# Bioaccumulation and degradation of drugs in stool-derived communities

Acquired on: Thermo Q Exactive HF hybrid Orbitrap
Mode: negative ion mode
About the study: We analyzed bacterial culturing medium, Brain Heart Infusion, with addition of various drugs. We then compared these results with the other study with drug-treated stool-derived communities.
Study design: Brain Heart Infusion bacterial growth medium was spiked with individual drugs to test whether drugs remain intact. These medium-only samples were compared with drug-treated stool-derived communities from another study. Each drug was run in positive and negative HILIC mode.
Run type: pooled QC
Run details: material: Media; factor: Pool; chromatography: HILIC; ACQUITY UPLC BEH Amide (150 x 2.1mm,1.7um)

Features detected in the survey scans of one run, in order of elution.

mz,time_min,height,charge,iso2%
68.995,2.48,1.0e6,-,-
305.081,2.48,9.0e5,-,-
88.040,2.48,4.6e5,-,-
401.157,2.48,4.1e5,-,-
99.925,2.48,4.1e5,-,-
131.045,2.48,2.9e5,-,-
657.327,2.48,2.7e5,-,-
284.162,2.48,2.7e5,-,-
236.093,2.48,2.6e5,-,-
147.029,2.48,2.5e5,-,-
333.131,2.48,2.2e5,-,-
260.104,2.48,2.2e5,-,-
444.247,2.48,2.2e5,-,-
170.045,2.48,1.8e5,-,-
141.066,2.48,1.7e5,-,-
207.008,2.48,1.5e5,-,-
194.905,2.48,1.5e5,-,-
98.971,2.48,1.4e5,-,-
224.067,2.48,1.4e5,-,-
278.981,2.48,1.3e5,-,-
142.981,2.48,1.3e5,-,-
118.923,2.48,1.2e5,-,-
143.034,2.49,9.6e5,-,-
393.188,2.49,9.5e5,1,-
129.936,2.49,4.6e5,-,-
187.022,2.49,4.3e5,-,-
297.071,2.49,3.8e5,-,-
396.033,2.49,3.6e5,-,-
326.125,2.49,2.2e5,-,-
179.098,2.49,2.2e5,-,-
181.060,2.49,1.7e5,-,-
71.013,2.50,1.2e6,-,-
113.006,2.50,5.8e5,-,-
269.112,2.50,5.1e5,1,-
266.088,2.50,2.3e5,-,-
174.926,2.50,2.2e5,-,-
252.099,2.50,2.0e5,-,-
337.100,2.50,1.8e5,-,-
261.979,2.50,1.5e5,-,-
179.014,2.50,1.3e5,-,-
690.880,2.51,6.4e5,1,-
758.867,2.51,5.6e5,1,-
267.060,2.51,5.4e5,-,-
826.855,2.51,3.7e5,-,-
894.843,2.51,2.2e5,-,-
523.253,2.51,1.8e5,-,-
289.081,2.51,1.6e5,-,-
281.112,2.51,1.4e5,-,-
248.054,2.52,1.2e6,-,-
316.042,2.52,6.7e5,-,-
860.849,2.52,5.9e5,-,-
335.047,2.52,2.9e5,-,-
384.029,2.52,2.9e5,-,-
452.016,2.52,1.8e5,-,-
102.956,2.52,1.7e5,-,-
84.990,2.52,1.7e5,-,-
793.363,2.52,1.4e5,2,-
403.035,2.52,1.2e5,-,-
792.861,2.52,9.0e5,1,-
184.059,2.52,2.8e5,-,-
622.892,2.52,2.4e5,-,-
725.376,2.52,2.0e5,2,-
657.388,2.52,1.6e5,-,-
112.648,2.53,1.2e5,-,-
132.923,2.54,1.3e6,-,-
160.061,2.54,1.3e6,1,-
323.084,2.54,5.7e5,-,-
299.123,2.54,5.2e5,-,-
391.071,2.54,2.3e5,-,-
215.997,2.54,2.2e5,-,-
228.049,2.54,2.1e5,-,-
489.236,2.54,1.9e5,-,-
367.110,2.54,1.7e5,-,-
360.128,2.54,1.6e5,-,-
495.190,2.54,1.2e5,-,-
173.926,2.55,1.1e6,-,-
116.920,2.55,1.0e6,1,-
101.933,2.55,9.7e5,-,-
99.925,2.55,6.9e5,-,-
145.923,2.55,5.0e5,-,-
113.925,2.55,4.4e5,-,-
98.938,2.55,3.9e5,-,-
475.182,2.55,3.7e5,-,-
739.923,2.55,3.4e5,-,-
671.936,2.55,3.3e5,-,-
129.936,2.55,3.3e5,-,-
370.162,2.55,3.1e5,-,-
117.918,2.55,2.4e5,-,-
102.931,2.55,1.8e5,-,-
133.923,2.55,1.7e5,-,-
314.172,2.55,1.5e5,-,-
553.231,2.55,1.2e5,-,-
467.973,2.55,5.5e5,-,-
473.208,2.55,5.1e5,1,-
535.960,2.55,4.5e5,-,-
201.981,2.55,3.5e5,-,-
603.948,2.55,2.9e5,-,-
156.077,2.55,1.4e5,-,-
331.998,2.56,1.2e6,-,-
227.077,2.56,1.2e6,-,-
399.985,2.56,9.3e5,-,-
223.083,2.56,3.3e5,-,-
179.099,2.56,3.1e5,-,-
209.066,2.56,2.1e5,-,-
270.146,2.56,1.8e5,-,-
326.135,2.56,1.3e5,-,-
71.013,2.57,1.3e6,-,-
219.081,2.57,1.1e6,-,-
347.047,2.57,8.9e5,-,-
381.188,2.57,7.6e5,-,-
415.035,2.57,7.4e5,-,-
131.034,2.57,6.9e5,-,-
272.162,2.57,3.8e5,-,-
338.134,2.57,2.5e5,-,-
143.118,2.57,2.4e5,-,-
270.060,2.57,2.2e5,-,-
171.041,2.57,2.2e5,-,-
342.131,2.57,1.8e5,-,-
400.220,2.57,1.8e5,-,-
338.110,2.57,9.6e5,-,-
124.007,2.57,9.5e5,-,-
411.199,2.57,9.0e5,-,-
129.032,2.57,7.5e5,-,-
185.056,2.57,6.5e5,-,-
170.045,2.57,5.4e5,-,-
499.205,2.57,5.2e5,-,-
256.044,2.57,4.6e5,-,-
128.442,2.57,3.2e5,-,-
358.199,2.57,3.2e5,-,-
305.018,2.57,3.2e5,-,-
399.145,2.57,3.1e5,-,-
369.215,2.57,3.0e5,-,-
327.131,2.57,3.0e5,-,-
127.628,2.57,2.9e5,-,-
200.056,2.57,2.9e5,-,-
75.008,2.57,2.5e5,-,-
506.237,2.58,1.4e6,1,-
385.210,2.58,1.3e6,1,-
346.162,2.58,1.3e6,-,-
77.026,2.58,1.0e6,-,-
188.056,2.58,1.0e6,-,-
77.024,2.58,9.8e5,-,-
284.162,2.58,8.3e5,-,-
332.183,2.58,8.2e5,-,-
329.109,2.58,7.1e5,-,-
356.146,2.58,6.9e5,-,-
132.029,2.58,6.9e5,-,-
173.056,2.58,6.8e5,-,-
602.284,2.58,6.7e5,1,-
371.266,2.58,6.6e5,-,-
201.051,2.58,5.1e5,-,-
242.078,2.58,4.2e5,-,-
202.108,2.58,4.1e5,-,-
316.188,2.58,3.9e5,-,-
176.056,2.58,3.7e5,-,-
379.172,2.58,3.5e5,-,-
218.067,2.58,3.3e5,-,-
284.045,2.58,3.0e5,-,-
167.020,2.58,3.0e5,-,-
114.055,2.58,2.8e5,-,-
352.151,2.58,2.4e5,-,-
262.093,2.58,2.4e5,-,-
443.179,2.58,2.4e5,-,-
424.194,2.58,2.4e5,-,-
430.085,2.58,2.2e5,-,-
421.183,2.58,2.0e5,-,-
415.220,2.58,1.9e5,-,-
261.979,2.58,1.8e5,-,-
278.115,2.58,1.7e5,-,-
77.275,2.58,1.5e5,-,-
222.077,2.58,1.4e5,-,-
115.003,2.59,1.3e6,-,-
278.981,2.59,1.2e6,-,-
279.099,2.59,1.2e6,-,-
216.051,2.59,1.2e6,-,-
354.131,2.59,1.1e6,-,-
144.029,2.59,9.3e5,-,-
193.071,2.59,8.0e5,-,-
431.167,2.59,5.7e5,-,-
117.928,2.59,5.3e5,-,-
204.051,2.59,5.1e5,-,-
242.052,2.59,4.5e5,-,-
264.110,2.59,4.4e5,-,-
61.987,2.59,4.2e5,-,-
126.019,2.59,4.1e5,-,-
416.131,2.59,3.7e5,-,-
401.204,2.59,3.2e5,-,-
393.188,2.59,2.9e5,-,-
439.220,2.59,2.9e5,-,-
317.045,2.59,2.8e5,-,-
341.183,2.59,2.8e5,-,-
142.050,2.59,2.7e5,-,-
246.062,2.59,2.5e5,-,-
445.231,2.59,2.3e5,-,-
233.155,2.59,2.2e5,-,-
95.013,2.59,1.9e5,-,-
322.141,2.59,1.8e5,-,-
99.008,2.59,1.5e5,-,-
144.991,2.59,1.5e5,-,-
73.029,2.59,1.2e5,-,-
